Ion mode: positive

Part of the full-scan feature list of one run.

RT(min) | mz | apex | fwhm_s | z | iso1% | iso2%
3.22 | 546.685 | 5.3e3 | 3 | - | - | -
3.22 | 629.327 | 3.6e3 | 2 | 1 | 38 | -
3.22 | 546.886 | 3.4e3 | 2 | - | - | -
3.22 | 738.166 | 3.3e3 | 3 | 2 | 140 | -
3.23 | 602.868 | 1.7e4 | 2 | - | - | -
3.23 | 602.617 | 1.2e4 | 2 | 2 | 92 | -
3.23 | 585.017 | 1.1e4 | 2 | 3 | 97 | -
3.23 | 567.803 | 9.7e3 | 2 | 2 | 35 | -
3.23 | 567.552 | 7.6e3 | 2 | 2 | 81 | -
3.23 | 603.370 | 5.7e3 | 3 | - | - | -
3.23 | 546.286 | 5.2e3 | 3 | 1 | 31 | -
3.23 | 803.153 | 4.6e3 | 3 | 3 | 148 | -
3.23 | 832.459 | 4.4e3 | 3 | 3 | 125 | -
3.23 | 871.956 | 3.8e3 | 2 | 2 | 109 | -
3.23 | 756.400 | 3.4e3 | 2 | 3 | 105 | -
3.23 | 601.716 | 3.2e3 | 2 | - | - | -
3.23 | 454.243 | 3.0e3 | 2 | - | - | -
3.23 | 454.444 | 3.0e3 | 2 | - | - | -
3.23 | 601.516 | 4.2e3 | 2 | - | - | -
3.23 | 244.053 | 3.8e3 | 2 | - | - | -
3.23 | 594.290 | 3.3e3 | 3 | 3 | 89 | -
3.24 | 576.822 | 1.5e4 | 2 | - | - | -
3.24 | 767.758 | 1.2e4 | 2 | 3 | 126 | -
3.24 | 379.074 | 8.0e3 | 2 | - | - | -
3.24 | 585.810 | 4.5e3 | 3 | 2 | 41 | -
3.24 | 486.054 | 3.7e3 | 2 | - | - | -
3.24 | 485.852 | 3.3e3 | 2 | - | - | -
3.24 | 780.738 | 3.2e3 | 2 | - | - | -
3.24 | 487.096 | 3.1e3 | 2 | - | - | -
3.24 | 682.165 | 3.4e3 | 2 | - | - | -
3.24 | 585.561 | 3.1e3 | 2 | 2 | 92 | -
3.25 | 272.564 | 4.3e3 | 2 | - | - | -
3.25 | 436.092 | 3.9e3 | 2 | - | - | -
3.26 | 508.520 | 1.0e4 | 2 | 2 | 66 | -
3.26 | 677.690 | 5.9e3 | 2 | 3 | 104 | -
3.26 | 710.114 | 3.2e3 | 3 | - | - | -
3.26 | 508.770 | 1.2e4 | 2 | - | - | -
3.26 | 570.854 | 3.7e3 | 2 | 2 | 38 | -
3.26 | 509.275 | 3.3e3 | 2 | - | - | -
3.27 | 259.199 | 1.4e4 | 3 | - | - | -
3.27 | 118.122 | 7.5e3 | 61 | - | - | -
3.27 | 616.848 | 6.9e3 | 2 | - | - | -
3.27 | 616.598 | 4.8e3 | 2 | 2 | 95 | -
3.27 | 274.965 | 3.5e3 | 22 | - | - | -
3.27 | 129.978 | 3.4e3 | 43 | - | - | -
3.27 | 259.203 | 1.5e4 | 3 | - | - | -
3.27 | 203.063 | 9.5e3 | 4 | - | - | -
3.27 | 282.903 | 4.4e3 | 46 | - | - | -
3.28 | 121.064 | 4.6e3 | 2 | - | - | -
3.28 | 529.275 | 3.2e3 | 3 | 3 | 89 | -
3.28 | 325.182 | 1.7e4 | 3 | 1 | 21 | -
3.28 | 257.979 | 8.1e3 | 3 | - | - | -
3.28 | 337.201 | 4.0e3 | 3 | - | - | -
3.29 | 553.779 | 1.3e4 | 3 | - | - | -
3.29 | 554.282 | 3.9e3 | 2 | - | - | -
3.30 | 553.531 | 1.1e4 | 3 | 2 | 77 | -
3.30 | 737.700 | 6.6e3 | 3 | 3 | 115 | -
3.30 | 310.154 | 7.2e3 | 2 | 2 | 36 | -
3.30 | 256.168 | 4.1e3 | 2 | - | - | -
3.31 | 538.537 | 2.1e4 | 2 | 2 | 84 | -
3.31 | 299.108 | 1.9e4 | 2 | 1 | 12 | -
3.31 | 548.274 | 7.7e3 | 2 | - | - | -
3.31 | 539.288 | 7.6e3 | 2 | - | - | -
3.31 | 730.362 | 6.7e3 | 1 | 3 | 115 | -
3.31 | 548.025 | 5.0e3 | 3 | 2 | 99 | -
3.31 | 576.646 | 4.8e3 | 3 | - | - | -
3.31 | 596.333 | 4.7e3 | 3 | 3 | 100 | -
3.31 | 315.078 | 4.6e3 | 2 | - | - | -
3.31 | 678.362 | 4.2e3 | 5 | 2 | 74 | -
3.31 | 534.035 | 3.7e3 | 2 | - | - | -
3.31 | 167.548 | 3.5e3 | 85 | - | - | -
3.31 | 534.285 | 3.5e3 | 2 | - | - | -
3.31 | 732.386 | 3.2e3 | 3 | - | - | -
3.31 | 594.302 | 3.1e3 | 3 | - | - | -
3.31 | 235.150 | 9.8e3 | 2 | - | - | -
3.31 | 748.880 | 6.7e3 | 2 | 2 | 83 | -
3.31 | 688.701 | 5.6e3 | 3 | 3 | 120 | -
3.31 | 779.086 | 5.6e3 | 2 | 3 | 135 | -
3.31 | 517.029 | 4.1e3 | 2 | - | - | -
3.31 | 725.036 | 3.6e3 | 2 | 3 | 125 | -
3.31 | 516.781 | 3.3e3 | 3 | 2 | 58 | -
3.32 | 584.817 | 1.7e4 | 2 | 2 | 37 | -
3.32 | 584.568 | 1.3e4 | 2 | 2 | 99 | -
3.32 | 272.933 | 1.1e4 | 59 | - | - | -
3.32 | 651.941 | 5.6e3 | 3 | - | - | -
3.32 | 651.341 | 5.3e3 | 3 | 1 | 33 | -
3.32 | 814.424 | 4.5e3 | 3 | - | - | -
3.33 | 651.539 | 9.5e3 | 2 | - | - | -
3.33 | 651.743 | 9.2e3 | 3 | - | - | -
3.33 | 543.118 | 5.3e3 | 2 | 3 | 75 | -
3.33 | 369.146 | 4.6e3 | 2 | - | - | -
3.33 | 814.174 | 4.4e3 | 2 | 2 | 61 | -
3.33 | 247.083 | 4.1e3 | 3 | - | - | -
3.33 | 575.986 | 3.8e3 | 2 | - | - | -
3.33 | 652.142 | 3.0e3 | 3 | - | - | -
3.33 | 185.114 | 1.7e4 | 2 | - | - | -
3.33 | 528.619 | 1.6e4 | 2 | 3 | 78 | -
3.33 | 574.306 | 1.2e4 | 2 | - | - | -
3.33 | 574.054 | 9.2e3 | 2 | 2 | 85 | -
3.33 | 792.422 | 6.5e3 | 2 | 2 | 81 | -
